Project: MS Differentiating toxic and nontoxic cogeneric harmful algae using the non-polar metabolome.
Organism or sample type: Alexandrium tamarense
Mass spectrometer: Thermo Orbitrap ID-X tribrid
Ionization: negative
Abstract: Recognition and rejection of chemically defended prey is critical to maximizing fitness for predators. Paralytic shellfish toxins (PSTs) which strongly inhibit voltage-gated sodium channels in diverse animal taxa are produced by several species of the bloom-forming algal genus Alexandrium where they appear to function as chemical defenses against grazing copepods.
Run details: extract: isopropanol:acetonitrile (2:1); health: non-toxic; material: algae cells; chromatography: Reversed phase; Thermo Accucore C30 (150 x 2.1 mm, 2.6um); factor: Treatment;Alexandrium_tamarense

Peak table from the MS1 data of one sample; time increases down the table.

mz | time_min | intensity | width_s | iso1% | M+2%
641.511 | 4.94 | 1.1e5 | 4 | - | -
451.002 | 4.94 | 1.0e5 | 33 | - | -
971.554 | 4.95 | 2.1e5 | 4 | 72 | -
156.981 | 4.95 | 2.0e5 | 6 | - | -
933.539 | 4.95 | 1.8e5 | 3 | 66 | -
844.532 | 4.95 | 1.7e5 | 4 | 41 | -
991.631 | 4.95 | 1.6e5 | 5 | 59 | -
816.576 | 4.95 | 1.5e5 | 6 | 56 | -
1069.663 | 4.95 | 1.5e5 | 4 | 72 | -
652.484 | 4.96 | 3.1e5 | 3 | - | -
721.468 | 4.96 | 1.5e5 | 4 | 54 | -
960.679 | 4.96 | 1.1e5 | 4 | - | -
1202.946 | 4.96 | 1.0e5 | 2 | - | -
1285.763 | 4.97 | 2.2e5 | 4 | 89 | -
308.998 | 4.97 | 1.7e5 | 32 | - | -
838.641 | 4.97 | 1.4e5 | 4 | 44 | -
981.524 | 4.97 | 1.3e5 | 4 | 86 | -
983.539 | 4.98 | 3.9e5 | 4 | 72 | 23
1006.523 | 4.98 | 1.7e5 | 6 | 60 | -
1053.660 | 4.98 | 1.2e5 | 15 | - | -
173.436 | 4.98 | 1.1e5 | 6 | - | -
938.536 | 4.99 | 4.1e5 | 6 | 43 | 15
957.524 | 4.99 | 3.4e5 | 5 | 70 | -
580.494 | 4.99 | 2.7e5 | 6 | 48 | -
1606.129 | 4.99 | 2.5e5 | 4 | 93 | 58
860.519 | 4.99 | 1.2e5 | 6 | - | -
1628.112 | 4.99 | 1.2e5 | 3 | 88 | 60
283.001 | 4.99 | 1.0e5 | 37 | - | -
1011.570 | 5.00 | 2.1e5 | 4 | 78 | 21
523.486 | 5.01 | 6.5e5 | 7 | 40 | -
855.537 | 5.01 | 1.2e5 | 4 | - | -
583.038 | 5.01 | 1.1e5 | 45 | - | -
353.004 | 5.01 | 1.0e5 | 31 | - | -
700.492 | 5.01 | 4.1e5 | 5 | 34 | 26
690.463 | 5.01 | 2.5e5 | 5 | 39 | 58
387.026 | 5.01 | 1.2e5 | 44 | - | -
315.007 | 5.01 | 1.0e5 | 32 | - | -
768.480 | 5.02 | 2.9e5 | 5 | 49 | 26
637.461 | 5.02 | 1.8e5 | 5 | 25 | -
842.592 | 5.02 | 1.3e5 | 6 | 45 | -
814.470 | 5.02 | 1.3e5 | 6 | 62 | -
1151.763 | 5.02 | 1.1e5 | 4 | 92 | -
650.536 | 5.02 | 1.1e5 | 6 | 48 | -
844.595 | 5.03 | 1.6e5 | 3 | 43 | -
753.512 | 5.03 | 1.5e5 | 6 | - | -
1091.708 | 5.03 | 1.2e5 | 9 | 78 | -
519.027 | 5.03 | 1.2e5 | 37 | - | -
259.002 | 5.04 | 1.8e5 | 29 | - | -
192.989 | 5.04 | 1.6e5 | 33 | - | -
323.013 | 5.05 | 1.6e5 | 30 | - | -
988.710 | 5.05 | 1.0e5 | 7 | 69 | -
814.560 | 5.06 | 1.5e5 | 6 | 54 | -
351.008 | 5.06 | 9.8e4 | 15 | - | -
1069.663 | 5.07 | 2.8e5 | 4 | 70 | 29
742.539 | 5.07 | 1.6e5 | 6 | 63 | -
204.989 | 5.07 | 1.6e5 | 31 | - | -
465.018 | 5.08 | 1.2e5 | 42 | - | -
273.017 | 5.08 | 1.1e5 | 34 | - | -
677.584 | 5.09 | 4.8e5 | 4 | 40 | -
703.496 | 5.09 | 3.8e5 | 5 | 45 | -
291.008 | 5.09 | 1.7e5 | 31 | - | -
358.994 | 5.09 | 1.3e5 | 44 | - | -
337.029 | 5.09 | 1.2e5 | 17 | - | -
320.998 | 5.09 | 1.1e5 | 11 | - | -
356.998 | 5.09 | 9.8e4 | 4 | - | -
771.484 | 5.10 | 2.1e5 | 5 | 45 | -
855.545 | 5.10 | 1.3e5 | 5 | 65 | -
702.500 | 5.10 | 1.2e5 | 7 | - | -
787.558 | 5.11 | 5.6e5 | 5 | 40 | -
650.457 | 5.11 | 2.9e5 | 2 | 25 | -
1005.683 | 5.11 | 1.4e5 | 6 | 78 | -
716.524 | 5.11 | 1.3e5 | 10 | 48 | -
419.032 | 5.11 | 1.2e5 | 38 | - | -
537.018 | 5.11 | 1.1e5 | 44 | - | -
326.988 | 5.11 | 1.1e5 | 16 | - | -
1173.292 | 5.12 | 5.8e5 | 5 | 109 | 85
662.536 | 5.12 | 1.5e5 | 5 | 61 | -
730.524 | 5.12 | 1.4e5 | 4 | 47 | -
771.587 | 5.12 | 1.1e5 | 5 | - | -
983.528 | 5.12 | 1.1e5 | 2 | - | -
300.992 | 5.12 | 1.1e5 | 18 | - | -
368.999 | 5.12 | 1.1e5 | 26 | - | -
813.574 | 5.12 | 1.0e5 | 3 | - | -
405.071 | 5.12 | 1.0e5 | 11 | - | -
218.989 | 5.12 | 1.0e5 | 17 | - | -
801.565 | 5.13 | 1.9e5 | 5 | - | -
972.715 | 5.13 | 1.2e5 | 11 | 65 | -
1005.635 | 5.13 | 5.0e5 | 4 | 57 | 20
341.004 | 5.13 | 1.9e5 | 43 | - | -
341.145 | 5.13 | 1.3e5 | 22 | - | -
174.956 | 5.13 | 1.2e5 | 32 | - | -
479.091 | 5.13 | 1.1e5 | 13 | - | -
981.524 | 5.14 | 4.9e5 | 5 | 70 | -
844.608 | 5.14 | 3.1e5 | 5 | 58 | 18
241.011 | 5.14 | 1.2e5 | 24 | - | -
451.039 | 5.14 | 1.1e5 | 33 | - | -
611.033 | 5.14 | 1.0e5 | 4 | - | -
226.995 | 5.16 | 1.4e5 | 23 | - | -
305.023 | 5.16 | 1.0e5 | 19 | - | -
391.001 | 5.17 | 1.5e5 | 27 | - | -
691.563 | 5.18 | 6.3e5 | 5 | 40 | 8
805.668 | 5.18 | 2.8e5 | 5 | 71 | -
1080.698 | 5.18 | 2.4e5 | 4 | 66 | -
487.020 | 5.18 | 1.6e5 | 29 | - | -
473.005 | 5.18 | 1.2e5 | 32 | - | -
467.014 | 5.18 | 1.0e5 | 30 | - | -
652.513 | 5.19 | 2.3e5 | 4 | 49 | -
653.480 | 5.19 | 1.3e5 | 4 | - | -
1249.652 | 5.20 | 1.1e5 | 6 | 103 | -
613.331 | 5.21 | 3.1e5 | 4 | 63 | -
853.554 | 5.21 | 3.0e5 | 4 | 43 | -
831.572 | 5.21 | 2.6e5 | 4 | 57 | 18
698.503 | 5.21 | 2.0e5 | 3 | 44 | -
373.010 | 5.21 | 1.9e5 | 33 | - | -
753.555 | 5.22 | 4.1e5 | 4 | 46 | 35
1436.166 | 5.22 | 2.2e5 | 3 | 97 | 50
817.504 | 5.22 | 1.3e5 | 5 | - | -
574.497 | 5.22 | 1.1e5 | 4 | - | -
695.504 | 5.23 | 5.8e5 | 3 | 35 | -
649.514 | 5.23 | 4.6e5 | 4 | 39 | -
642.531 | 5.23 | 1.7e5 | 4 | 60 | -
511.485 | 5.23 | 1.3e5 | 3 | - | -
598.516 | 5.23 | 1.1e5 | 3 | - | -
571.497 | 5.24 | 3.7e5 | 4 | 35 | 27
411.384 | 5.24 | 1.8e5 | 6 | 31 | -
638.536 | 5.24 | 1.3e5 | 5 | - | -
940.645 | 5.24 | 1.3e5 | 3 | 68 | -
780.976 | 5.24 | 1.1e5 | 2 | - | -
1086.649 | 5.24 | 9.8e4 | 2 | 91 | -
1018.661 | 5.25 | 5.1e5 | 3 | 59 | 28
635.489 | 5.25 | 4.6e5 | 3 | 39 | -
1279.974 | 5.25 | 2.2e5 | 2 | 90 | 39
731.594 | 5.25 | 2.0e5 | 3 | - | -
1252.977 | 5.25 | 1.8e5 | 2 | - | -
749.534 | 5.25 | 1.7e5 | 5 | 31 | -
667.515 | 5.25 | 1.2e5 | 2 | - | -
983.539 | 5.25 | 6.1e5 | 3 | 67 | 25
1626.109 | 5.25 | 5.1e5 | 3 | 120 | 80
1490.058 | 5.25 | 5.0e5 | 2 | 113 | 55
970.525 | 5.25 | 2.1e5 | 4 | - | -
844.571 | 5.25 | 1.9e5 | 4 | - | -
625.460 | 5.25 | 1.6e5 | 3 | - | -
1023.448 | 5.25 | 1.4e5 | 3 | - | -
801.565 | 5.25 | 1.2e5 | 4 | - | -
826.569 | 5.26 | 2.0e5 | 6 | - | -
746.487 | 5.26 | 1.9e5 | 4 | - | -
1542.024 | 5.26 | 1.8e5 | 3 | 115 | -
1975.187 | 5.26 | 1.6e5 | 2 | 110 | -
962.978 | 5.26 | 1.1e5 | 6 | - | -
727.494 | 5.26 | 1.0e5 | 7 | - | -
1009.556 | 5.26 | 1.0e5 | 2 | - | -
1089.504 | 5.27 | 1.5e5 | 6 | - | -
1684.083 | 5.28 | 2.3e5 | 3 | 66 | 74
749.467 | 5.28 | 1.6e5 | 3 | - | -
793.474 | 5.28 | 1.6e5 | 3 | - | -
1859.204 | 5.29 | 2.9e5 | 4 | 169 | -
1050.546 | 5.29 | 2.1e5 | 6 | 40 | -
1840.070 | 5.29 | 1.6e5 | 6 | - | -
669.467 | 5.29 | 1.3e5 | 3 | - | -
959.538 | 5.30 | 1.9e5 | 7 | - | -
938.503 | 5.30 | 1.2e5 | 6 | 74 | -
764.582 | 5.30 | 1.1e5 | 7 | - | -
1836.063 | 5.31 | 3.4e5 | 7 | 165 | -
951.514 | 5.31 | 1.8e5 | 7 | - | -
952.517 | 5.31 | 1.8e5 | 3 | - | -
200.859 | 5.31 | 1.3e5 | 7 | - | -
1699.094 | 5.31 | 1.2e5 | 6 | 117 | -
1027.494 | 5.32 | 2.8e5 | 6 | 60 | -
997.519 | 5.32 | 2.6e5 | 6 | 88 | -
1930.048 | 5.32 | 1.6e5 | 6 | 118 | -
945.203 | 5.32 | 1.3e5 | 7 | - | -
961.962 | 5.32 | 1.2e5 | 7 | - | -
173.436 | 5.33 | 2.9e5 | 11 | - | -
1008.535 | 5.33 | 2.9e5 | 6 | 76 | -
1839.068 | 5.33 | 2.7e5 | 6 | - | -
1382.772 | 5.33 | 2.1e5 | 4 | 67 | -
1054.458 | 5.33 | 1.7e5 | 2 | - | -
1065.513 | 5.34 | 3.0e5 | 4 | 66 | -
1041.509 | 5.34 | 2.1e5 | 7 | 84 | -
947.504 | 5.34 | 1.7e5 | 3 | - | -
1053.455 | 5.34 | 1.5e5 | 3 | - | -
664.309 | 5.34 | 1.1e5 | 5 | - | -
1069.667 | 5.35 | 2.2e5 | 4 | 94 | -
1794.098 | 5.35 | 1.2e5 | 4 | 111 | -
1634.160 | 5.35 | 1.0e5 | 4 | 120 | -
1090.507 | 5.36 | 1.2e5 | 8 | - | -
1865.946 | 5.36 | 9.8e4 | 6 | - | -
884.564 | 5.37 | 4.2e5 | 4 | 49 | -
994.634 | 5.37 | 2.0e5 | 4 | 60 | -
722.503 | 5.37 | 2.0e5 | 4 | 48 | -
598.497 | 5.37 | 1.9e5 | 3 | - | -
676.513 | 5.37 | 1.2e5 | 3 | - | -
967.509 | 5.37 | 1.2e5 | 3 | - | -
985.538 | 5.38 | 4.0e5 | 9 | - | -
1517.058 | 5.38 | 2.0e5 | 4 | 129 | 64
1593.042 | 5.38 | 1.5e5 | 3 | - | -
905.652 | 5.38 | 1.3e5 | 4 | 77 | -
844.608 | 5.38 | 1.1e5 | 5 | - | -
667.515 | 5.38 | 1.0e5 | 5 | - | -
797.500 | 5.39 | 6.1e5 | 9 | 52 | -
